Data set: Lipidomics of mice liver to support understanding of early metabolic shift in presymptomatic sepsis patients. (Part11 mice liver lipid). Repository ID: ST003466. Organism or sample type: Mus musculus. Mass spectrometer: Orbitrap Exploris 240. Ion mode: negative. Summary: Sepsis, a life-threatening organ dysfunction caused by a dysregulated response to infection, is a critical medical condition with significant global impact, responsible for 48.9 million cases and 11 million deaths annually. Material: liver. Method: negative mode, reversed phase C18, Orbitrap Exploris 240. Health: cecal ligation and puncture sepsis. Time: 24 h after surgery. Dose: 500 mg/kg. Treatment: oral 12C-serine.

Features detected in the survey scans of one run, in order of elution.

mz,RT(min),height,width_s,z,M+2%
781.508,14.36,3.4e5,4,1,48
446.906,14.36,2.9e5,250,-,-
786.630,14.36,2.2e5,5,1,-
508.876,14.36,1.8e5,79,-,-
288.936,14.36,1.7e5,105,-,-
201.071,14.36,1.7e5,5,-,-
726.539,14.36,1.6e5,4,-,-
644.851,14.36,1.3e5,43,-,-
731.631,14.36,1.1e5,3,-,-
812.565,14.36,1.1e5,3,-,-
530.867,14.36,8.5e4,88,-,-
1354.189,14.36,8.5e4,6,-,-
780.825,14.36,8.4e4,12,-,-
492.361,14.36,8.2e4,5,-,-
1310.192,14.36,7.7e4,17,1,-
492.898,14.36,7.6e4,18,-,-
502.137,14.36,6.9e4,11,-,-
570.844,14.36,6.8e4,10,-,-
702.811,14.36,6.6e4,20,-,-
718.616,14.37,3.6e5,4,1,-
203.087,14.37,3.2e5,4,-,-
514.893,14.37,2.9e5,57,-,-
791.537,14.37,2.1e5,4,1,-
646.614,14.37,2.0e5,5,-,-
744.581,14.37,1.8e5,4,-,-
830.570,14.37,1.5e5,2,1,-
1340.241,14.37,1.3e5,3,1,-
712.838,14.37,1.2e5,12,-,-
728.539,14.37,1.2e5,5,-,-
254.917,14.37,9.9e4,61,-,-
560.886,14.37,7.6e4,11,-,-
804.605,14.37,7.1e4,4,-,-
771.478,14.38,2.9e5,5,1,72
1304.197,14.38,2.8e5,3,1,78
1219.134,14.38,1.6e5,8,-,-
436.877,14.38,1.5e5,162,-,-
203.074,14.38,1.3e5,4,-,-
598.854,14.38,1.0e5,8,-,-
468.896,14.38,9.2e4,9,-,-
227.493,14.38,8.7e4,3,-,-
463.896,14.38,7.8e4,8,-,-
1422.178,14.38,7.4e4,7,1,-
261.892,14.38,7.0e4,12,-,-
394.892,14.38,7.0e4,35,-,-
332.922,14.38,7.0e4,5,-,-
924.674,14.39,3.5e5,4,1,-
846.659,14.39,3.4e5,3,1,45
368.889,14.39,2.1e5,92,-,-
745.464,14.39,1.7e5,3,-,-
755.492,14.39,1.5e5,3,-,-
992.662,14.39,1.3e5,2,-,-
219.845,14.39,1.1e5,14,-,-
263.889,14.39,7.5e4,13,-,-
736.562,14.40,3.3e5,3,1,-
582.880,14.40,2.3e5,71,-,-
531.883,14.40,7.5e4,17,-,-
498.847,14.40,7.0e4,29,-,-
259.934,14.41,1.3e5,93,-,-
679.369,14.41,6.9e4,2,-,-
430.860,14.44,6.7e4,7,-,-
239.060,14.45,3.9e5,4,-,-
1412.334,14.45,3.9e5,4,1,-
1385.318,14.45,3.6e5,3,-,-
1463.334,14.45,2.5e5,4,1,-
313.078,14.45,2.1e5,4,1,-
1476.206,14.45,2.0e5,3,1,75
1486.233,14.45,1.5e5,3,1,71
1408.324,14.45,1.4e5,4,1,-
1474.204,14.45,1.1e5,3,1,-
225.025,14.45,9.1e4,3,-,-
224.027,14.45,8.9e4,3,-,-
1484.230,14.45,8.4e4,3,1,-
240.059,14.45,6.6e4,4,-,-
1421.343,14.45,6.5e4,3,1,-
873.707,14.47,9.0e4,11,-,-
1363.207,14.52,6.5e4,9,1,65
566.835,14.54,6.6e4,54,-,-
808.613,14.55,1.8e5,4,1,19
1158.168,14.56,1.9e5,5,1,71
1217.133,14.56,1.1e5,5,1,-
327.921,14.56,7.5e4,49,-,-
1398.237,14.56,6.7e4,9,-,-
492.362,14.56,6.5e4,6,-,-
1247.219,14.57,1.8e5,7,1,-
1157.167,14.57,1.5e5,6,-,-
1309.185,14.57,1.2e5,5,-,-
1235.256,14.57,1.2e5,4,1,44
1233.257,14.57,8.2e4,5,1,-
658.591,14.58,3.3e5,4,1,41
736.607,14.58,1.5e5,4,1,-
1331.306,14.59,1.7e5,4,1,-
681.593,14.59,1.0e5,4,-,-
748.402,14.60,9.7e4,4,1,-
1188.253,14.60,6.4e4,5,1,-
706.636,14.61,1.4e5,4,1,-
696.606,14.62,8.3e4,4,-,-
693.597,14.65,4.0e5,4,1,13
748.607,14.65,3.4e5,4,1,8
794.597,14.65,1.2e5,5,1,-
239.060,14.67,2.8e5,4,-,-
